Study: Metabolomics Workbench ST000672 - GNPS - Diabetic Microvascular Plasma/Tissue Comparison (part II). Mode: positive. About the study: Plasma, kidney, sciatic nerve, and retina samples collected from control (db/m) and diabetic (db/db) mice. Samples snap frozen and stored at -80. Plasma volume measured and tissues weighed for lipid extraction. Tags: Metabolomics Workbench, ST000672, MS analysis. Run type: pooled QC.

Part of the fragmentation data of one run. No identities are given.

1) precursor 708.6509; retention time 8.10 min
ions = [(88.0778, 4), (88.1139, 52), (89.1184, 3), (184.0733, 5), (277.2138, 3), (551.3201, 3), (593.5683, 4), (607.3917, 8), (621.6110, 4), (663.4391, 7), (663.4658, 7), (691.4432, 3), (691.5193, 4), (708.6525, 100)]

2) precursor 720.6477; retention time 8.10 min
ions = [(100.1132, 28), (184.0737, 27), (317.2118, 4), (321.2122, 5), (322.2107, 4), (369.3498, 14), (370.3516, 5), (579.5320, 34), (603.5740, 5), (605.5603, 3), (660.4948, 10), (660.5229, 4), (685.5625, 5), (720.6485, 100)]

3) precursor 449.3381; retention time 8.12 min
ions = [(59.0638, 69), (162.9396, 3), (420.3205, 25), (449.3397, 100)]

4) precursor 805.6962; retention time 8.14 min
ions = [(184.0730, 14), (185.0750, 6), (186.0772, 5), (187.0805, 1), (413.2714, 1), (622.4853, 1), (746.4781, 1), (750.5786, 1), (786.6012, 1), (787.6640, 1), (787.6856, 2), (801.6797, 2), (802.6917, 1), (805.6921, 100)]

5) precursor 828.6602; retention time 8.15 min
ions = [(184.0733, 36), (185.0760, 6), (264.2690, 14), (618.6168, 6), (630.6179, 34), (632.6346, 5), (648.6282, 38), (666.6399, 3), (810.6806, 100)]

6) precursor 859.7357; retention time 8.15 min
ions = [(184.0733, 18), (801.6826, 100), (859.7252, 20)]

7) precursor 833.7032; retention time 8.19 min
ions = [(184.0728, 17), (385.2747, 2), (386.2747, 1), (448.3544, 1), (449.3601, 1), (650.5191, 2), (650.5790, 3), (692.6037, 2), (774.5161, 2), (774.5803, 4), (775.6346, 3), (798.6754, 1), (804.1309, 1), (833.7000, 100)]

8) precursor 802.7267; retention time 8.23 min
ions = [(125.0002, 4), (184.0731, 100), (185.0762, 30), (784.6749, 12), (800.1241, 7)]

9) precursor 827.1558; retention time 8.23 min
ions = [(184.0731, 100), (185.0764, 3), (809.6905, 4), (827.1584, 35)]

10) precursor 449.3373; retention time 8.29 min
ions = [(59.0628, 78), (449.3415, 100)]

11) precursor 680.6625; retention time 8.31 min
ions = [(59.0635, 10), (381.2943, 5), (383.3188, 8), (439.2030, 4), (463.3837, 6), (491.4052, 6), (495.2641, 16), (519.4385, 5), (551.3274, 22), (607.3910, 28), (617.6082, 7), (662.6425, 18), (663.4532, 94), (680.6643, 100)]

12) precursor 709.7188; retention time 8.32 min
ions = [(88.1133, 37), (165.0934, 4), (236.2345, 3), (264.2715, 3), (370.3467, 6), (592.5672, 4), (592.5981, 2), (604.6044, 23), (610.6149, 3), (622.6068, 5), (622.6180, 4), (650.5303, 2), (664.4543, 14), (709.7180, 100)]

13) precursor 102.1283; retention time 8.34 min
ions = [(57.0729, 1), (58.0680, 4), (60.0478, 40), (60.0842, 41), (74.0991, 3), (102.1294, 100)]

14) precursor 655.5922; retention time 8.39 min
ions = [(355.2859, 26), (356.2877, 36), (381.3025, 26), (382.3031, 41), (383.3195, 14), (384.3147, 19), (409.3342, 11), (438.3699, 13), (522.4631, 10), (550.4866, 27), (550.5093, 9), (578.5208, 17), (620.5645, 24), (637.6305, 100)]

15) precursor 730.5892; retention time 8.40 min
ions = [(184.0731, 100), (261.2198, 17), (339.2879, 56), (359.2820, 16), (359.2997, 12), (369.3386, 12), (392.2875, 13), (433.3333, 71), (435.3480, 46), (569.4701, 15), (571.4716, 41), (597.4855, 45), (597.5237, 16), (713.5699, 95)]

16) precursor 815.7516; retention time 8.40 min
ions = [(86.0979, 3), (125.0002, 9), (184.0733, 100), (184.8570, 5), (184.9628, 5), (185.1681, 4), (797.6891, 28), (813.0958, 13)]

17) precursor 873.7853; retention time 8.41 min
ions = [(184.0733, 16), (815.7002, 100)]

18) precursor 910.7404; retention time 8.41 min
ions = [(184.0736, 6), (852.6743, 100), (875.7161, 22)]

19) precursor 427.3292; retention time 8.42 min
ions = [(79.0557, 1), (162.9458, 21), (185.1150, 2), (185.1217, 2), (222.0204, 7), (264.2698, 16), (295.2022, 5), (315.2491, 2), (322.1997, 2), (344.9789, 1), (406.3270, 3), (412.3163, 3), (418.3231, 28), (427.3258, 100)]

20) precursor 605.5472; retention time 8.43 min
ions = [(236.2376, 1), (237.2423, 1), (250.2543, 1), (252.2672, 2), (253.2709, 1), (264.2693, 21), (265.2721, 19), (267.2712, 1), (282.2797, 3), (283.2829, 2), (575.5925, 2), (587.5955, 8), (603.6703, 1), (605.5547, 100)]

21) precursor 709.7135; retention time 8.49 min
ions = [(59.0621, 2), (88.1134, 23), (236.2343, 3), (368.3874, 1), (383.2986, 1), (586.5705, 1), (586.6130, 1), (604.6017, 14), (604.6336, 4), (622.6151, 4), (650.5266, 1), (709.7145, 100)]

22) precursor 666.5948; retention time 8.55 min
ions = [(264.2692, 6), (337.2737, 9), (339.2899, 7), (367.3204, 9), (369.3421, 23), (630.6151, 6), (631.5653, 100), (648.6280, 22), (649.5726, 4), (666.6041, 55)]

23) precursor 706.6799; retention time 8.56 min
ions = [(59.0631, 12), (407.3157, 10), (409.3295, 12), (411.3471, 8), (435.3420, 4), (489.3944, 6), (517.4257, 5), (545.4516, 3), (573.4795, 4), (601.5184, 11), (607.6231, 6), (630.6147, 5), (689.5748, 4), (706.6797, 100)]

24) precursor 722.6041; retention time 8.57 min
ions = [(301.2140, 3), (319.2266, 5), (369.3516, 100), (687.5693, 11), (722.6011, 63)]

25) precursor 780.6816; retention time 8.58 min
ions = [(100.1143, 12), (146.9798, 9), (184.0729, 32), (467.4017, 8), (479.3401, 7), (507.4037, 8), (575.5043, 24), (597.4807, 60), (605.5528, 7), (721.4760, 100), (745.6074, 10), (745.6401, 8), (763.6328, 11), (778.0552, 10)]

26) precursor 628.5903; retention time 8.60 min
ions = [(313.2697, 7), (327.2874, 19), (341.3029, 20), (355.3163, 7), (383.3098, 4), (411.3527, 6), (439.3736, 4), (467.4176, 6), (593.5523, 100), (628.5921, 84)]

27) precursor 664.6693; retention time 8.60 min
ions = [(59.0637, 8), (262.2606, 5), (278.2831, 13), (279.2872, 17), (280.2936, 7), (370.3531, 5), (496.2772, 5), (552.3239, 6), (608.3999, 13), (628.6359, 13), (629.5313, 13), (629.5536, 8), (646.5710, 7), (646.6432, 100)]

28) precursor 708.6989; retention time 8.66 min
ions = [(59.0627, 13), (386.3534, 12), (410.3277, 11), (411.3442, 14), (412.3402, 6), (413.3474, 6), (437.3544, 7), (491.4096, 18), (519.4450, 8), (549.4664, 7), (575.4936, 9), (663.4526, 11), (691.5823, 8), (708.6965, 100)]

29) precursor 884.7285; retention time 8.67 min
ions = [(184.0730, 5), (521.4490, 5), (547.4697, 15), (573.4883, 10), (575.4973, 9), (587.4625, 9), (589.4826, 7), (595.4586, 5), (824.6472, 5), (825.6251, 14), (826.6616, 5), (831.6843, 5), (849.6915, 100), (867.6841, 11)]

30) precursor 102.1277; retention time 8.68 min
ions = [(57.0755, 2), (58.0679, 6), (60.0483, 46), (60.0844, 35), (74.0994, 3), (102.1299, 100)]
